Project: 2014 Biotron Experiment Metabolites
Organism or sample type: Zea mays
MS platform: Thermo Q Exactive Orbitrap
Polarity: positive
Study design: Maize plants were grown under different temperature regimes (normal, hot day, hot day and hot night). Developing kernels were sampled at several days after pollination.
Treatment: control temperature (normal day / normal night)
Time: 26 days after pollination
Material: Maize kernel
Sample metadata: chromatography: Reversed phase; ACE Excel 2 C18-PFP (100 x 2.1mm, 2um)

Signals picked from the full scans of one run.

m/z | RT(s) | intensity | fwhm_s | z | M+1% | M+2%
157.9931 | 90 | 1.3e5 | 118 | - | - | -
124.0397 | 90 | 5.9e5 | 8 | 1 | 7 | -
99.0560 | 90 | 4.6e5 | 322 | - | - | -
100.0334 | 90 | 2.0e5 | 39 | - | - | -
194.0223 | 90 | 1.6e5 | 6 | - | - | -
177.9800 | 90 | 1.3e5 | 87 | - | - | -
234.0107 | 90 | 1.3e5 | 6 | - | - | -
175.1078 | 90 | 1.2e5 | 7 | - | - | -
143.0705 | 90 | 8.2e4 | 171 | - | - | -
70.0134 | 90 | 3.7e5 | 40 | - | - | -
81.5212 | 90 | 2.0e5 | 11 | - | - | -
172.0403 | 91 | 6.0e5 | 6 | - | - | -
335.0953 | 91 | 3.7e5 | 15 | 1 | 14 | -
151.0580 | 91 | 2.4e5 | 6 | - | - | -
127.0756 | 91 | 1.3e5 | 14 | - | - | -
151.0554 | 91 | 9.4e4 | 7 | - | - | -
126.0552 | 91 | 1.5e5 | 3 | - | - | -
113.0352 | 92 | 4.2e5 | 10 | - | - | -
79.5203 | 92 | 1.5e5 | 26 | - | - | -
81.5212 | 93 | 1.9e5 | 7 | - | - | -
129.0550 | 93 | 2.5e5 | 54 | - | - | -
126.0553 | 95 | 1.4e5 | 23 | - | - | -
112.0510 | 95 | 8.9e4 | 14 | - | - | -
112.0510 | 96 | 9.3e4 | 5 | - | - | -
265.1116 | 97 | 1.9e5 | 20 | - | - | -
137.0595 | 97 | 1.2e5 | 8 | - | - | -
158.0439 | 98 | 1.3e5 | 10 | - | - | -
127.0757 | 98 | 1.2e5 | 7 | - | - | -
196.5472 | 98 | 1.1e5 | 13 | - | - | -
206.0660 | 98 | 1.8e5 | 9 | - | - | -
330.1396 | 98 | 8.9e4 | 15 | - | - | -
190.0128 | 99 | 2.8e5 | 8 | - | - | -
263.0873 | 99 | 8.3e4 | 11 | - | - | -
174.0390 | 99 | 1.4e6 | 7 | 1 | 5 | 5
150.0775 | 99 | 4.4e5 | 7 | 1 | 6 | -
205.0644 | 99 | 1.1e5 | 9 | - | - | -
145.9546 | 99 | 8.1e4 | 283 | - | - | -
185.0387 | 100 | 8.2e4 | 14 | - | - | -
182.5282 | 100 | 2.1e5 | 9 | - | - | -
162.0762 | 100 | 4.5e5 | 8 | - | - | -
81.5213 | 100 | 1.7e5 | 2 | - | - | -
310.0965 | 100 | 1.4e5 | 9 | - | - | -
346.0382 | 100 | 1.1e5 | 10 | - | - | -
173.5229 | 101 | 2.7e5 | 10 | 2 | 17 | -
330.0732 | 101 | 4.2e5 | 9 | 1 | 10 | -
88.5256 | 101 | 1.4e5 | 123 | - | - | -
184.0581 | 101 | 1.2e5 | 9 | - | - | -
89.0353 | 104 | 1.4e5 | 323 | - | - | -
146.0928 | 104 | 9.6e4 | 7 | - | - | -
162.0077 | 104 | 4.4e5 | 282 | - | - | -
223.0310 | 104 | 4.4e5 | 13 | - | - | -
127.0755 | 104 | 1.2e5 | 1 | - | - | -
111.0398 | 104 | 1.1e5 | 8 | - | - | -
158.9724 | 104 | 8.9e4 | 289 | - | - | -
81.5212 | 105 | 2.0e5 | 3 | - | - | -
123.0558 | 106 | 2.1e5 | 11 | - | - | -
81.5213 | 106 | 1.7e5 | 1 | - | - | -
112.0511 | 107 | 1.0e5 | 18 | - | - | -
202.5176 | 107 | 1.3e5 | 10 | - | - | -
214.0256 | 108 | 6.3e5 | 12 | - | - | -
211.5232 | 109 | 2.0e5 | 13 | - | - | -
370.0527 | 109 | 2.7e5 | 14 | - | - | -
127.0756 | 109 | 1.1e5 | 5 | - | - | -
214.5277 | 109 | 8.5e4 | 10 | - | - | -
81.5213 | 115 | 2.4e5 | 7 | - | - | -
134.5343 | 117 | 1.6e5 | 8 | - | - | -
123.0264 | 117 | 1.1e5 | 7 | - | - | -
152.0321 | 117 | 2.7e5 | 8 | - | - | -
127.0755 | 117 | 1.1e5 | 4 | - | - | -
79.5203 | 118 | 1.3e5 | 14 | - | - | -
131.0817 | 119 | 1.2e5 | 10 | - | - | -
169.0359 | 119 | 4.0e5 | 8 | 1 | 5 | -
290.1348 | 119 | 2.0e5 | 10 | 1 | 13 | -
153.0637 | 120 | 2.4e5 | 10 | - | - | -
81.5212 | 120 | 1.9e5 | 3 | - | - | -
287.9805 | 121 | 1.2e5 | 8 | - | - | -
154.5182 | 121 | 5.7e5 | 8 | 2 | 10 | -
175.0240 | 121 | 4.5e5 | 8 | 1 | 8 | -
276.9871 | 121 | 3.0e5 | 9 | - | - | -
255.0090 | 121 | 9.4e4 | 8 | - | - | -
129.0185 | 121 | 1.3e6 | 8 | 1 | 5 | -
122.5106 | 122 | 1.7e5 | 9 | - | - | -
146.0148 | 122 | 1.5e5 | 8 | - | - | -
210.0610 | 122 | 1.1e6 | 8 | - | - | -
147.0288 | 122 | 7.6e5 | 8 | 1 | 5 | -
157.0209 | 122 | 3.6e5 | 8 | - | - | -
193.0346 | 122 | 2.8e5 | 8 | - | - | -
157.0135 | 122 | 2.6e5 | 7 | - | - | -
136.5078 | 122 | 1.7e5 | 8 | - | - | -
248.9916 | 122 | 1.5e5 | 8 | - | - | -
242.9825 | 122 | 1.1e5 | 8 | - | - | -
219.9668 | 122 | 8.3e4 | 9 | - | - | -
236.9986 | 122 | 2.2e5 | 9 | - | - | -
212.0078 | 122 | 1.8e5 | 7 | - | - | -
139.0029 | 122 | 1.5e5 | 8 | - | - | -
292.9590 | 122 | 1.0e5 | 8 | - | - | -
132.0659 | 123 | 1.0e5 | 11 | - | - | -
127.0755 | 124 | 1.1e5 | 3 | - | - | -
81.5213 | 125 | 2.4e5 | 6 | - | - | -
364.0650 | 126 | 2.7e5 | 15 | - | - | -
127.0755 | 126 | 1.0e5 | 1 | - | - | -
81.5212 | 127 | 2.0e5 | 1 | - | - | -
222.0232 | 127 | 8.9e4 | 13 | - | - | -
127.0755 | 128 | 1.0e5 | 1 | - | - | -
139.0504 | 128 | 6.3e5 | 7 | 1 | 6 | -
122.0198 | 129 | 6.5e5 | 73 | - | - | -
81.5212 | 129 | 2.0e5 | 3 | - | - | -
81.5213 | 133 | 2.2e5 | 4 | - | - | -
126.0553 | 134 | 1.2e5 | 26 | - | - | -
127.0755 | 134 | 9.8e4 | 3 | - | - | -
70.0134 | 135 | 4.1e5 | 28 | - | - | -
120.0240 | 135 | 2.2e5 | 70 | - | - | -
127.0756 | 136 | 9.9e4 | 3 | - | - | -
135.9566 | 136 | 9.2e4 | 270 | - | - | -
100.9996 | 137 | 4.8e5 | 71 | - | - | -
220.9347 | 137 | 9.0e4 | 57 | - | - | -
81.5213 | 137 | 2.0e5 | 4 | - | - | -
70.0133 | 138 | 4.0e5 | 10 | - | - | -
143.9592 | 138 | 1.9e5 | 288 | - | - | -
133.1056 | 139 | 1.1e6 | 8 | 1 | 2 | -
127.0756 | 139 | 9.9e4 | 5 | - | - | -
86.0972 | 140 | 1.3e6 | 8 | 1 | 5 | -
154.0840 | 140 | 1.1e5 | 10 | - | - | -
79.5203 | 140 | 1.4e5 | 103 | - | - | -
116.5289 | 141 | 9.2e4 | 7 | - | - | -
171.0628 | 143 | 1.2e5 | 6 | - | - | -
216.0181 | 144 | 1.4e5 | 8 | - | - | -
224.9680 | 144 | 9.4e4 | 10 | - | - | -
120.0212 | 144 | 1.1e6 | 9 | - | - | -
156.9809 | 144 | 2.8e5 | 8 | - | - | -
181.0090 | 145 | 1.0e6 | 7 | 1 | 5 | 22
119.0343 | 145 | 6.7e5 | 7 | 1 | 4 | -
129.0262 | 145 | 6.7e5 | 8 | - | - | -
220.9970 | 145 | 5.8e5 | 8 | 1 | 6 | -
198.9721 | 145 | 5.2e5 | 7 | - | - | -
193.0022 | 145 | 4.6e5 | 8 | - | - | -
213.9796 | 145 | 4.0e5 | 8 | - | - | -
365.1058 | 145 | 3.8e5 | 8 | 1 | 16 | -
207.9666 | 145 | 2.1e5 | 8 | - | - | -
298.9872 | 145 | 1.7e5 | 5 | - | - | -
207.0084 | 145 | 1.7e5 | 8 | - | - | -
226.9666 | 145 | 1.5e5 | 7 | - | - | -
254.9578 | 145 | 9.4e4 | 7 | - | - | -
174.9918 | 145 | 1.4e6 | 8 | 1 | 4 | -
202.9864 | 145 | 1.4e6 | 8 | 1 | 6 | -
275.0071 | 145 | 9.4e5 | 5 | 1 | 8 | -
147.0128 | 145 | 7.5e5 | 6 | - | - | -
218.9585 | 145 | 6.6e5 | 8 | 1 | 5 | 3
235.9613 | 145 | 4.2e5 | 8 | - | - | -
190.9638 | 145 | 3.7e5 | 8 | - | - | -
138.0077 | 145 | 3.5e5 | 6 | - | - | -
281.0250 | 145 | 1.6e5 | 5 | - | - | -
209.0038 | 145 | 1.5e5 | 8 | - | - | -
307.9823 | 145 | 1.3e5 | 6 | - | - | -
290.9796 | 145 | 1.3e5 | 5 | - | - | -
118.0201 | 145 | 1.2e5 | 8 | - | - | -
99.5079 | 145 | 1.2e5 | 8 | - | - | -
73.0293 | 145 | 9.4e4 | 7 | - | - | -
208.9744 | 145 | 9.3e4 | 7 | - | - | -
272.9681 | 145 | 8.6e4 | 8 | - | - | -
108.5131 | 145 | 1.2e6 | 9 | - | - | -
162.9979 | 145 | 7.2e5 | 8 | 1 | 5 | -
141.0161 | 145 | 6.5e5 | 6 | - | - | -
216.9823 | 145 | 3.8e5 | 8 | - | - | -
239.9980 | 145 | 9.3e4 | 7 | - | - | -
120.5227 | 145 | 8.8e4 | 8 | - | - | -
198.0073 | 146 | 4.9e5 | 8 | - | - | -
217.9509 | 146 | 9.0e4 | 7 | - | - | -
109.0149 | 146 | 8.2e4 | 9 | - | - | -
122.0196 | 147 | 4.8e5 | 4 | - | - | -
205.0685 | 147 | 1.1e5 | 9 | - | - | -
81.5212 | 148 | 1.7e5 | 4 | - | - | -
127.0756 | 148 | 1.0e5 | 26 | - | - | -
81.5212 | 151 | 1.9e5 | 2 | - | - | -
70.0133 | 152 | 3.3e5 | 10 | - | - | -
130.0867 | 153 | 1.7e5 | 23 | - | - | -
129.0550 | 153 | 1.8e5 | 193 | - | - | -
126.0552 | 153 | 1.0e5 | 2 | - | - | -
81.5213 | 154 | 1.9e5 | 5 | - | - | -
141.1585 | 156 | 1.7e5 | 7 | - | - | -
70.0133 | 157 | 3.2e5 | 3 | - | - | -
86.0972 | 158 | 1.0e6 | 8 | 1 | 5 | -
154.0840 | 158 | 9.1e4 | 9 | - | - | -
133.1056 | 158 | 1.0e6 | 8 | 1 | 3 | -
108.0426 | 159 | 9.1e4 | 13 | - | - | -
153.0409 | 160 | 1.2e5 | 8 | - | - | -
81.5213 | 162 | 1.9e5 | 6 | - | - | -
70.0134 | 163 | 3.4e5 | 5 | - | - | -
126.0553 | 163 | 1.1e5 | 17 | - | - | -
70.0133 | 165 | 3.5e5 | 3 | - | - | -
156.0424 | 171 | 3.4e5 | 246 | - | - | -
127.0756 | 171 | 9.2e4 | 3 | - | - | -
81.5212 | 171 | 1.9e5 | 4 | - | - | -
126.0552 | 172 | 9.9e4 | 4 | - | - | -
127.0755 | 173 | 8.9e4 | 3 | - | - | -
70.0133 | 174 | 3.6e5 | 9 | - | - | -
81.5212 | 174 | 1.9e5 | 4 | - | - | -
127.0755 | 175 | 8.8e4 | 3 | - | - | -
70.0133 | 176 | 3.4e5 | 5 | - | - | -
126.0552 | 177 | 1.1e5 | 6 | - | - | -
127.0755 | 179 | 9.2e4 | 3 | - | - | -
81.5212 | 180 | 1.8e5 | 3 | - | - | -
113.0352 | 180 | 4.7e5 | 13 | - | - | -
245.0769 | 180 | 1.3e5 | 10 | - | - | -
267.0588 | 180 | 1.2e5 | 9 | - | - | -
81.5212 | 182 | 2.0e5 | 5 | - | - | -
70.0133 | 182 | 3.5e5 | 4 | - | - | -
139.0504 | 183 | 8.4e5 | 9 | 1 | 6 | -
154.9933 | 183 | 1.5e5 | 107 | - | - | -
121.0400 | 184 | 2.2e5 | 9 | - | - | -
127.0756 | 184 | 9.3e4 | 17 | - | - | -
188.0542 | 185 | 2.5e5 | 8 | - | - | -
166.0727 | 185 | 1.6e5 | 9 | - | - | -
70.0133 | 186 | 3.4e5 | 6 | - | - | -
126.0552 | 186 | 9.3e4 | 6 | - | - | -
81.5213 | 187 | 1.8e5 | 1 | - | - | -
120.0240 | 187 | 2.2e5 | 36 | - | - | -
170.9734 | 190 | 1.2e5 | 262 | - | - | -
70.0133 | 193 | 3.3e5 | 4 | - | - | -
81.5212 | 193 | 2.1e5 | 8 | - | - | -
100.0334 | 194 | 1.6e5 | 95 | - | - | -
70.0133 | 195 | 3.4e5 | 8 | - | - | -
152.9474 | 195 | 1.8e5 | 250 | - | - | -
126.0552 | 195 | 9.1e4 | 7 | - | - | -
81.5212 | 197 | 1.9e5 | 3 | - | - | -
139.0504 | 198 | 1.5e5 | 16 | - | - | -
145.0003 | 198 | 1.1e5 | 295 | - | - | -
70.0133 | 202 | 3.2e5 | 4 | - | - | -
127.0756 | 203 | 9.2e4 | 10 | - | - | -
81.5212 | 203 | 1.8e5 | 1 | - | - | -
126.0552 | 204 | 9.4e4 | 5 | - | - | -
81.5212 | 207 | 1.8e5 | 3 | - | - | -
70.0133 | 207 | 2.9e5 | 1 | - | - | -
126.0552 | 207 | 9.4e4 | 3 | - | - | -
81.5212 | 208 | 1.9e5 | 4 | - | - | -
70.0133 | 208 | 3.0e5 | 3 | - | - | -
190.0022 | 211 | 1.5e5 | 186 | - | - | -
174.9852 | 212 | 8.2e4 | 197 | - | - | -
232.9284 | 212 | 8.1e4 | 202 | - | - | -
70.0133 | 213 | 3.4e5 | 5 | - | - | -
123.0446 | 213 | 2.8e5 | 14 | 1 | 10 | -
120.0241 | 213 | 2.2e5 | 80 | - | - | -
136.0760 | 214 | 1.0e6 | 5 | 1 | 7 | -
81.5212 | 214 | 1.7e5 | 4 | - | - | -
266.0333 | 214 | 9.9e4 | 8 | - | - | -
147.0442 | 214 | 8.3e4 | 8 | - | - | -
204.0634 | 215 | 4.2e5 | 9 | - | - | -
88.5256 | 215 | 1.3e5 | 36 | - | - | -
126.0552 | 215 | 9.9e4 | 7 | - | - | -
98.9561 | 215 | 8.9e4 | 271 | - | - | -
119.0496 | 215 | 8.3e4 | 9 | - | - | -
127.0756 | 216 | 9.3e4 | 8 | - | - | -
100.0335 | 216 | 1.5e5 | 40 | - | - | -
70.0133 | 219 | 3.3e5 | 1 | - | - | -
81.5213 | 219 | 1.8e5 | 5 | - | - | -
127.0756 | 219 | 8.8e4 | 6 | - | - | -
70.0133 | 220 | 2.9e5 | 3 | - | - | -
126.0552 | 221 | 9.2e4 | 6 | - | - | -
81.5212 | 222 | 1.6e5 | 3 | - | - | -
127.0755 | 224 | 8.7e4 | 4 | - | - | -
664.1173 | 224 | 8.2e4 | 25 | - | - | -
81.5212 | 225 | 2.0e5 | 3 | - | - | -
351.5354 | 225 | 8.7e4 | 19 | - | - | -
81.5212 | 227 | 1.6e5 | 2 | - | - | -
126.0552 | 227 | 9.1e4 | 8 | - | - | -
81.5212 | 228 | 1.7e5 | 1 | - | - | -
127.0755 | 229 | 8.8e4 | 3 | - | - | -
123.0557 | 229 | 7.7e5 | 26 | - | - | -
332.5615 | 230 | 8.9e5 | 24 | 2 | 28 | -
212.9464 | 230 | 8.1e4 | 201 | - | - | -
81.5213 | 231 | 1.8e5 | 6 | - | - | -
127.0756 | 231 | 8.7e4 | 3 | - | - | -
126.0552 | 233 | 8.5e4 | 5 | - | - | -
126.0552 | 236 | 9.0e4 | 3 | - | - | -
81.5213 | 238 | 1.7e5 | 4 | - | - | -
228.9138 | 238 | 1.1e5 | 199 | - | - | -
140.9960 | 239 | 9.3e4 | 296 | - | - | -
221.0921 | 239 | 1.2e5 | 9 | - | - | -
81.5212 | 239 | 1.5e5 | 1 | - | - | -
126.0552 | 240 | 8.2e4 | 5 | - | - | -
70.0133 | 240 | 3.3e5 | 3 | - | - | -
127.0756 | 240 | 8.9e4 | 13 | - | - | -
106.9926 | 242 | 1.8e5 | 255 | - | - | -
70.0133 | 243 | 3.2e5 | 10 | - | - | -
134.9872 | 245 | 2.1e5 | 258 | - | - | -
79.5203 | 245 | 1.2e5 | 103 | - | - | -
152.9977 | 245 | 2.8e5 | 255 | - | - | -
86.9935 | 246 | 9.6e4 | 270 | - | - | -
126.0552 | 247 | 8.6e4 | 7 | - | - | -
127.0756 | 249 | 8.4e4 | 17 | - | - | -
81.5212 | 249 | 1.7e5 | 4 | - | - | -
116.9479 | 251 | 1.0e5 | 261 | - | - | -
88.5256 | 253 | 1.3e5 | 44 | - | - | -
81.5212 | 253 | 1.6e5 | 6 | - | - | -
126.0552 | 253 | 8.1e4 | 4 | - | - | -
70.0133 | 256 | 3.0e5 | 7 | - | - | -
126.0552 | 257 | 8.1e4 | 3 | - | - | -
133.9504 | 257 | 8.5e4 | 245 | - | - | -
194.9439 | 258 | 2.7e5 | 200 | - | - | -
70.0134 | 259 | 3.1e5 | 2 | - | - | -
126.0552 | 261 | 8.8e4 | 4 | - | - | -
184.9697 | 262 | 9.2e4 | 199 | - | - | -
100.0334 | 262 | 1.3e5 | 23 | - | - | -
126.0552 | 262 | 9.2e4 | 3 | - | - | -
70.0133 | 262 | 3.1e5 | 3 | - | - | -
81.5212 | 263 | 1.7e5 | 3 | - | - | -
170.9580 | 263 | 1.2e5 | 229 | - | - | -
125.0031 | 265 | 3.2e5 | 256 | - | - | -
81.5213 | 265 | 1.4e5 | 3 | - | - | -
70.0134 | 266 | 2.6e5 | 3 | - | - | -
81.5212 | 267 | 1.6e5 | 3 | - | - | -
127.0756 | 267 | 8.1e4 | 15 | - | - | -
145.9612 | 268 | 8.7e4 | 202 | - | - | -
99.0040 | 270 | 8.4e5 | 270 | - | - | -
126.0552 | 273 | 8.5e4 | 2 | - | - | -
126.0552 | 277 | 8.4e4 | 3 | - | - | -
142.9661 | 279 | 1.0e5 | 256 | - | - | -
126.0551 | 279 | 8.6e4 | 3 | - | - | -
134.9582 | 280 | 1.9e5 | 266 | - | - | -
90.9484 | 280 | 8.9e4 | 272 | - | - | -
256.9084 | 281 | 1.9e5 | 201 | - | - | -
154.9934 | 281 | 1.8e5 | 152 | - | - | -
70.0133 | 281 | 2.9e5 | 8 | - | - | -
216.9198 | 282 | 9.9e4 | 200 | - | - | -
144.9922 | 282 | 9.0e4 | 208 | - | - | -
81.5212 | 283 | 1.7e5 | 3 | - | - | -
114.9716 | 283 | 3.9e5 | 262 | - | - | -
107.9511 | 285 | 2.2e5 | 263 | - | - | -
81.5213 | 285 | 1.7e5 | 4 | - | - | -
97.0083 | 288 | 1.8e5 | 257 | - | - | -
126.0552 | 288 | 8.7e4 | 4 | - | - | -
88.5256 | 291 | 1.1e5 | 19 | - | - | -
100.0334 | 293 | 1.2e5 | 39 | - | - | -
127.0756 | 293 | 8.3e4 | 13 | - | - | -
146.9376 | 293 | 1.7e5 | 270 | - | - | -
115.5211 | 295 | 8.1e4 | 9 | - | - | -
70.0133 | 295 | 2.8e5 | 10 | - | - | -
155.0316 | 295 | 8.9e4 | 10 | - | - | -
100.9996 | 295 | 5.3e5 | 203 | - | - | -
81.5212 | 295 | 1.5e5 | 7 | - | - | -
117.9665 | 297 | 2.5e5 | 257 | - | - | -
126.0552 | 302 | 8.3e4 | 3 | - | - | -
127.0756 | 302 | 8.1e4 | 29 | - | - | -
81.5212 | 306 | 1.7e5 | 2 | - | - | -
124.9742 | 306 | 1.1e5 | 196 | - | - | -
125.9615 | 307 | 3.8e5 | 261 | - | - | -
70.0133 | 307 | 3.6e5 | 12 | - | - | -
81.5212 | 307 | 1.9e5 | 2 | - | - | -
118.9625 | 307 | 2.9e5 | 197 | - | - | -
105.0039 | 308 | 4.7e5 | 260 | - | - | -
126.0552 | 308 | 8.7e4 | 6 | - | - | -
106.9637 | 310 | 1.4e5 | 197 | - | - | -
172.9525 | 312 | 2.1e5 | 263 | - | - | -
119.0100 | 312 | 2.2e5 | 267 | - | - | -
70.0133 | 313 | 2.6e5 | 5 | - | - | -
193.0684 | 314 | 3.4e5 | 12 | - | - | -
100.0334 | 315 | 1.1e5 | 17 | - | - | -
176.9808 | 316 | 3.7e5 | 201 | - | - | -
81.5213 | 316 | 1.5e5 | 8 | - | - | -
187.9643 | 316 | 1.1e5 | 278 | - | - | -
135.9457 | 316 | 1.4e6 | 260 | - | - | -
163.9405 | 316 | 7.0e5 | 256 | - | - | -
83.0224 | 316 | 2.1e5 | 197 | - | - | -
123.0143 | 316 | 1.0e5 | 200 | - | - | -
143.9653 | 316 | 9.7e4 | 250 | - | - | -
88.5256 | 317 | 1.1e5 | 19 | - | - | -
81.5212 | 317 | 1.4e5 | 1 | - | - | -
196.9328 | 317 | 9.1e4 | 203 | - | - | -
153.9562 | 318 | 1.1e6 | 256 | - | - | -
144.9613 | 319 | 1.1e6 | 258 | - | - | -
231.9335 | 319 | 1.2e5 | 194 | - | - | -
213.9226 | 321 | 1.0e5 | 195 | - | - | -
129.0526 | 321 | 8.5e4 | 157 | - | - | -
130.9656 | 321 | 1.2e6 | 243 | - | - | -
81.5212 | 323 | 1.9e5 | 6 | - | - | -
120.9667 | 323 | 1.0e5 | 233 | - | - | -
126.9985 | 324 | 1.2e6 | 261 | - | - | -
161.9696 | 324 | 4.6e5 | 282 | - | - | -
115.9705 | 324 | 3.1e5 | 258 | - | - | -
204.9280 | 324 | 8.8e4 | 204 | - | - | -
163.0029 | 324 | 8.1e4 | 196 | - | - | -
200.9474 | 325 | 2.4e5 | 200 | - | - | -
166.9864 | 326 | 8.4e5 | 178 | - | - | -
164.9483 | 326 | 6.6e5 | 262 | - | - | -
151.0091 | 326 | 8.9e4 | 202 | - | - | -
181.9510 | 326 | 4.6e5 | 201 | - | - | -
138.9917 | 326 | 3.5e5 | 189 | - | - | -
163.9650 | 327 | 1.9e5 | 279 | - | - | -
132.9986 | 327 | 1.1e5 | 270 | - | - | -
70.0133 | 327 | 2.4e5 | 4 | - | - | -
91.0397 | 328 | 2.8e5 | 13 | - | - | -
252.0730 | 330 | 1.6e5 | 14 | - | - | -
90.5134 | 330 | 9.7e4 | 185 | - | - | -
81.5212 | 330 | 1.9e5 | 6 | - | - | -
70.0133 | 331 | 2.5e5 | 1 | - | - | -
126.0552 | 332 | 8.3e4 | 11 | - | - | -
70.0133 | 336 | 3.4e5 | 6 | - | - | -
100.0334 | 338 | 1.4e5 | 12 | - | - | -
115.0394 | 339 | 1.6e5 | 44 | - | - | -
70.0133 | 341 | 5.2e5 | 5 | - | - | -
